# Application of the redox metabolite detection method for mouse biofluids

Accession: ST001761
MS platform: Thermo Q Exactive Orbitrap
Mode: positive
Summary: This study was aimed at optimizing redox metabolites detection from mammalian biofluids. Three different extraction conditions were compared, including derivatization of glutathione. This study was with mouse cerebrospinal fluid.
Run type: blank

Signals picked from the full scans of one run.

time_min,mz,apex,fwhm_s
10.40,380.874,1.5e4,11
10.40,129.091,1.5e4,9
10.40,167.143,1.4e4,11
10.40,195.138,1.4e4,15
10.40,194.154,1.2e4,11
10.44,183.138,2.1e4,35
10.44,212.986,2.0e4,24
10.44,169.086,1.9e4,22
10.44,87.044,1.6e4,15
10.44,314.146,1.4e4,9
10.44,172.141,1.4e4,9
10.47,188.941,2.3e4,11
10.47,203.183,2.1e4,20
10.47,140.107,1.6e4,9
10.51,290.884,1.9e4,9
10.51,159.065,1.9e4,18
10.51,132.102,1.8e4,9
10.51,102.055,1.6e4,24
10.51,302.868,1.6e4,15
10.54,198.949,2.0e4,13
10.54,156.102,1.8e4,15
10.54,116.002,1.7e4,20
10.54,261.121,1.6e4,22
10.58,189.148,2.3e4,28
10.58,170.117,2.1e4,22
10.58,304.299,2.1e4,22
10.58,166.107,2.0e4,9
10.58,415.042,1.8e4,20
10.58,244.190,1.7e4,13
10.58,277.179,1.6e4,9
10.62,215.164,2.3e4,37
10.62,217.107,2.1e4,24
10.62,476.394,1.9e4,20
10.62,157.086,1.8e4,13
10.62,126.055,1.8e4,28
10.62,223.096,1.5e4,24
10.62,223.169,1.3e4,9
10.65,261.946,2.1e4,26
10.65,165.068,1.8e4,11
10.65,327.252,1.6e4,13
10.65,151.075,1.5e4,9
10.69,122.060,2.0e4,18
10.69,137.096,1.8e4,9
10.69,224.185,1.6e4,9
10.69,193.159,1.4e4,15
10.69,293.174,1.3e4,9
10.73,171.959,2.3e4,42
10.73,154.086,2.1e4,9
10.73,405.299,2.0e4,24
10.73,318.900,1.8e4,18
10.73,140.107,1.8e4,11
10.73,235.154,1.7e4,11
10.76,278.268,2.3e4,33
10.76,158.117,2.2e4,44
10.76,120.044,2.1e4,18
10.76,166.098,1.8e4,15
10.76,343.895,1.6e4,9
10.76,145.122,1.6e4,22
10.76,250.050,1.5e4,13
10.76,156.102,1.4e4,9
10.76,96.044,1.4e4,13
10.80,138.055,2.2e4,18
10.80,212.986,2.0e4,9
10.80,212.164,2.0e4,13
10.80,187.133,1.9e4,39
10.80,144.065,1.6e4,31
10.84,280.162,2.3e4,35
10.84,142.086,2.2e4,28
10.84,196.105,2.0e4,42
10.84,183.138,1.8e4,13
10.84,177.112,1.7e4,20
10.87,169.133,2.2e4,39
10.87,203.183,2.1e4,9
10.87,198.949,2.0e4,9
10.87,87.044,1.9e4,9
10.87,297.082,1.8e4,11
10.87,210.170,1.8e4,15
10.87,137.025,1.8e4,28
10.91,211.169,2.2e4,18
10.91,74.060,2.2e4,46
10.91,118.086,2.0e4,37
10.91,170.129,1.6e4,9
10.95,140.118,1.9e4,11
10.95,550.216,1.8e4,9
10.98,136.076,2.0e4,13
10.98,526.430,1.9e4,15
10.98,155.118,1.7e4,15
10.98,257.967,1.7e4,22
10.98,343.895,1.6e4,13
10.98,91.054,1.5e4,9
11.02,664.460,2.1e4,9
11.02,109.101,2.0e4,33
11.02,162.076,2.0e4,9
11.02,211.952,1.8e4,22
11.02,415.041,1.8e4,13
11.02,172.097,1.7e4,13
11.02,404.858,1.6e4,11
11.02,314.146,1.5e4,13
11.02,155.047,1.4e4,11
11.06,157.086,2.3e4,24
11.06,116.016,2.2e4,22
11.06,145.170,1.9e4,11
11.06,350.326,1.9e4,13
11.06,141.139,1.9e4,9
11.06,166.097,1.8e4,9
11.09,539.162,2.1e4,20
11.09,366.874,1.9e4,50
11.09,142.086,1.9e4,13
11.09,237.169,1.8e4,15
11.09,465.376,1.7e4,9
11.09,240.142,1.7e4,24
11.09,180.102,1.5e4,15
11.09,304.299,1.4e4,9
11.09,159.157,1.3e4,15
11.13,236.112,2.1e4,24
11.13,196.105,1.8e4,35
11.13,573.491,1.5e4,9
11.17,448.349,2.3e4,9
11.17,414.849,1.8e4,11
11.17,200.201,1.5e4,9
11.17,195.138,1.4e4,11
11.20,175.131,2.2e4,11
11.20,198.949,1.9e4,15
11.20,239.128,1.7e4,11
11.20,151.075,1.7e4,24
11.20,200.173,1.6e4,11
11.20,275.164,1.5e4,11
11.24,482.404,2.2e4,26
11.24,438.378,2.1e4,18
11.24,448.290,1.8e4,9
11.24,155.047,1.8e4,11
11.24,170.117,1.4e4,9
11.27,154.086,2.2e4,33
11.27,314.146,2.1e4,9
11.27,187.133,2.0e4,18
11.27,205.143,1.4e4,9
11.31,169.133,2.3e4,28
11.31,268.103,2.2e4,35
11.31,102.055,2.1e4,15
11.31,247.226,1.9e4,18
11.31,362.211,1.8e4,37
11.31,210.170,1.8e4,11
11.31,91.054,1.6e4,20
11.31,129.957,1.5e4,24
11.31,476.394,1.3e4,13
11.31,117.070,1.1e4,9
11.35,284.294,1.8e4,11
11.35,183.138,1.7e4,18
11.35,448.349,1.7e4,9
11.35,187.945,1.4e4,15
11.38,302.868,2.1e4,11
11.38,156.102,1.9e4,15
11.38,424.362,1.7e4,13
11.38,125.060,1.4e4,9
11.42,155.118,2.2e4,18
11.42,197.017,2.2e4,13
11.42,116.002,2.0e4,28
11.42,415.211,1.6e4,9
11.42,140.107,1.6e4,18
11.42,112.076,1.3e4,9
11.42,154.123,1.2e4,11
11.46,374.857,2.1e4,20
11.46,137.025,2.0e4,15
11.46,120.089,1.8e4,13
11.49,405.299,2.2e4,24
11.49,158.118,1.7e4,9
11.49,132.102,1.5e4,13
11.53,261.946,2.3e4,44
11.53,237.196,2.0e4,28
11.53,312.167,1.8e4,11
11.53,170.117,1.8e4,9
11.53,221.074,1.5e4,9
11.53,314.146,1.3e4,9
11.57,138.055,2.3e4,9
11.57,191.128,2.0e4,15
11.57,142.086,2.0e4,31
11.57,165.068,2.0e4,31
11.57,128.071,1.9e4,9
11.57,257.967,1.9e4,11
11.57,167.154,1.8e4,15
11.57,247.226,1.7e4,26
11.57,221.138,1.7e4,9
11.57,227.200,1.4e4,11
11.57,182.009,1.2e4,13
11.57,238.180,1.2e4,9
11.60,382.876,2.3e4,9
11.60,121.040,2.1e4,28
11.60,137.096,2.0e4,24
11.60,120.044,1.9e4,13
11.60,109.101,1.9e4,31
11.60,182.024,1.8e4,46
11.60,195.138,1.8e4,28
11.60,150.128,1.7e4,9
11.60,259.190,1.2e4,9
11.60,145.170,1.1e4,11
11.64,438.378,1.8e4,15
11.64,252.159,1.7e4,26
11.64,321.913,1.7e4,20
11.64,159.157,1.6e4,9
11.64,212.164,1.6e4,11
11.64,231.159,1.4e4,9
11.64,352.921,1.4e4,13
11.68,449.366,2.1e4,9
11.68,396.916,1.9e4,9
11.68,251.070,1.8e4,20
11.68,126.091,1.6e4,20
11.68,405.299,1.5e4,9
11.71,102.055,2.2e4,39
11.71,183.102,2.2e4,48
11.71,115.075,1.9e4,26
11.71,557.245,1.9e4,15
11.71,273.960,1.7e4,28
11.71,212.986,1.6e4,24
11.71,448.290,1.4e4,18
11.75,239.127,2.3e4,18
11.75,251.046,2.2e4,55
11.75,166.046,2.1e4,15
11.75,79.021,2.0e4,33
11.75,178.903,1.8e4,11
11.75,177.112,1.7e4,9
11.75,327.252,1.6e4,18
11.79,620.435,2.3e4,24
11.79,137.025,2.2e4,9
11.79,488.357,2.1e4,35
11.79,203.143,2.0e4,39
11.79,476.197,1.7e4,13
11.79,116.107,1.7e4,9
11.79,129.091,1.7e4,11
11.79,154.948,1.6e4,22
11.82,198.896,2.3e4,15
11.82,159.065,2.3e4,24
11.82,312.167,2.2e4,24
11.82,222.911,2.1e4,20
11.82,476.393,2.1e4,20
11.82,261.120,1.7e4,22
11.82,244.190,1.6e4,13
11.82,184.920,1.4e4,9
11.82,270.884,1.1e4,11
11.86,178.123,2.2e4,44
11.86,304.860,2.0e4,18
11.86,117.102,2.0e4,46
11.86,233.967,1.8e4,18
11.86,435.299,1.7e4,31
11.86,170.925,1.6e4,13
11.86,283.225,1.6e4,11
11.90,292.908,1.9e4,18
11.90,322.294,1.9e4,20
11.90,240.142,1.8e4,13
11.90,218.974,1.7e4,13
11.90,221.138,1.6e4,11
11.90,152.107,1.6e4,9
11.90,124.076,1.5e4,11
11.90,362.211,1.4e4,15
11.90,120.089,1.3e4,9
11.93,268.103,2.0e4,15
11.93,760.218,1.9e4,42
11.93,83.060,1.7e4,15
11.97,120.044,2.2e4,22
11.97,118.068,2.2e4,107
11.97,535.264,1.9e4,9
11.97,252.159,1.7e4,9
11.97,144.065,1.5e4,13
12.00,158.117,2.2e4,42
12.00,243.936,1.8e4,11
12.00,171.959,1.8e4,13
12.00,198.112,1.7e4,28
12.00,280.983,1.6e4,11
12.04,193.159,2.2e4,13
12.04,116.016,1.9e4,15
12.04,163.112,1.7e4,18
12.04,121.086,1.5e4,20
12.04,172.141,1.4e4,9
12.04,212.164,1.3e4,11
12.08,188.129,2.3e4,66
12.08,362.210,1.9e4,26
12.08,221.074,1.7e4,9
12.08,288.195,1.5e4,13
12.08,150.128,1.5e4,9
12.08,166.107,1.4e4,9
12.11,188.941,2.3e4,33
12.11,557.245,2.0e4,13
12.11,244.190,2.0e4,24
12.15,173.165,2.2e4,44
12.15,261.946,1.9e4,31
12.15,278.902,1.9e4,48
12.15,550.217,1.8e4,9
12.15,448.289,1.8e4,9
12.15,187.945,1.6e4,15
12.15,109.065,1.2e4,9
12.19,327.077,2.2e4,22
12.19,448.349,2.1e4,9
12.19,465.376,2.0e4,11
12.19,168.138,1.9e4,31
12.19,832.238,1.8e4,13
12.19,438.378,1.7e4,24
12.22,210.170,2.1e4,22
12.22,212.986,1.9e4,22
12.22,126.091,1.7e4,22
12.26,136.062,2.3e4,46
12.26,214.180,2.1e4,15
12.26,172.097,2.1e4,18
12.26,415.210,1.9e4,39
12.26,187.133,1.9e4,18
12.26,203.183,1.8e4,15
12.26,159.157,1.6e4,24
12.26,208.938,1.3e4,9
12.30,166.046,2.2e4,20
12.30,182.165,2.2e4,9
12.30,225.196,1.9e4,28
12.30,314.146,1.9e4,13
12.30,83.060,1.8e4,42
12.30,492.404,1.8e4,11
12.30,144.065,1.8e4,20
12.30,163.112,1.7e4,15
12.30,305.268,1.3e4,11
12.30,332.998,1.3e4,9
12.33,251.070,2.3e4,24
12.33,203.143,2.1e4,28
12.33,620.434,2.0e4,9
12.33,312.167,1.7e4,13
12.33,297.057,1.5e4,15
12.33,235.154,1.5e4,11
12.37,172.141,2.0e4,9
12.37,173.117,1.9e4,11
12.37,126.055,1.8e4,13
12.37,196.133,1.8e4,20
12.37,90.091,1.7e4,9
12.37,144.102,1.7e4,13
12.41,557.245,2.3e4,9
12.41,133.101,2.0e4,33
12.41,170.925,1.9e4,42
12.41,142.086,1.7e4,9
12.41,136.076,1.7e4,9
12.41,199.133,1.5e4,22
12.41,154.948,1.4e4,20
12.41,438.378,1.4e4,11
12.41,452.880,1.4e4,18
12.41,259.190,1.3e4,9
12.41,321.913,1.2e4,9
12.44,177.112,2.1e4,20
12.44,252.159,2.0e4,24
12.44,137.096,1.9e4,37
12.44,476.394,1.8e4,9
12.44,116.002,1.7e4,48
12.44,132.102,1.7e4,11
12.48,200.201,2.0e4,24
12.48,366.874,1.9e4,9
12.48,146.925,1.8e4,26
12.48,234.134,1.1e4,13
12.52,332.999,2.0e4,9
12.52,311.944,2.0e4,15
12.52,318.900,1.9e4,33
12.52,223.096,1.9e4,37
12.52,154.086,1.8e4,11
12.52,120.089,1.7e4,26
12.52,200.172,1.7e4,9
12.52,117.102,1.6e4,9
12.52,109.065,1.6e4,11
12.52,121.101,1.5e4,15
12.52,220.198,1.5e4,11
12.52,219.983,1.3e4,11
12.55,115.075,2.3e4,28
12.55,182.165,2.3e4,50
12.55,327.252,1.9e4,13
12.55,832.238,1.9e4,11
12.55,211.952,1.6e4,26
12.59,184.181,2.2e4,28
12.59,251.070,2.1e4,13
12.59,292.907,2.0e4,24
12.59,198.112,1.9e4,11
12.59,218.949,1.8e4,9
12.59,391.960,1.8e4,9
12.59,452.880,1.7e4,20
12.59,238.888,1.2e4,11
12.63,191.128,2.3e4,42
12.63,121.040,2.1e4,15
12.63,240.142,1.8e4,11
12.63,448.349,1.8e4,13
12.63,352.921,1.6e4,33
12.63,235.153,1.6e4,11
12.63,120.024,1.5e4,11
12.63,238.180,1.5e4,9
12.63,128.070,1.5e4,13
12.66,213.185,2.1e4,9
12.66,686.199,2.0e4,15
12.66,151.075,1.9e4,9
12.70,212.986,2.0e4,44
12.70,118.086,2.0e4,42
12.70,182.024,1.9e4,39
12.70,405.299,1.8e4,9
12.70,155.047,1.7e4,11
12.70,214.180,1.5e4,11
12.73,239.128,2.3e4,11
12.73,312.167,1.6e4,13
12.73,221.138,1.6e4,22
12.77,116.016,1.9e4,26
12.77,366.873,1.8e4,18
12.77,343.895,1.6e4,9
12.81,400.886,2.3e4,20
12.81,297.082,1.8e4,13
